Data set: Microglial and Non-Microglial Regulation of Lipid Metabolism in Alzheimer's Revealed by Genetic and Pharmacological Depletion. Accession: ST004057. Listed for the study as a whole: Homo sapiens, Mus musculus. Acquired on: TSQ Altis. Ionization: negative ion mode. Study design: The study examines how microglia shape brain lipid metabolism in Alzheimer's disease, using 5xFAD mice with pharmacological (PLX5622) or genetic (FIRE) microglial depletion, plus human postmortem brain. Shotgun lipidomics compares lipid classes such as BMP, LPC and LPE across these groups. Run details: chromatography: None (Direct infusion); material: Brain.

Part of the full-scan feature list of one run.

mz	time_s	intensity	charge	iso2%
999.5	51	3.9e4	-	-
984.8	51	6.3e4	-	-
800.1	51	6.2e4	-	-
742.0	51	5.5e4	-	-
895.6	51	5.2e4	-	-
763.6	52	1.9e5	-	-
693.6	52	1.4e5	-	-
896.4	52	8.1e4	-	-
705.7	52	7.2e4	-	-
871.4	52	7.1e4	-	-
990.9	52	5.6e4	-	-
932.5	52	5.5e4	-	-
843.8	52	5.4e4	-	-
981.5	52	4.5e4	-	-
650.4	53	8.2e4	-	-
635.6	53	5.7e4	-	-
956.7	53	4.6e4	-	-
996.3	53	4.5e4	-	-
888.5	54	1.2e5	-	-
675.2	54	8.6e4	-	-
669.5	54	8.2e4	-	-
973.1	54	5.2e4	-	-
606.6	55	8.1e4	-	-
705.0	55	7.5e4	-	-
811.6	55	9.9e4	-	-
677.1	55	8.2e4	-	-
933.3	55	4.2e4	-	-
695.7	56	7.0e4	-	-
843.0	56	6.0e4	-	-
942.0	56	4.8e4	-	-
782.4	58	1.2e5	-	-
899.4	58	6.4e4	-	-
963.6	59	5.7e4	-	-
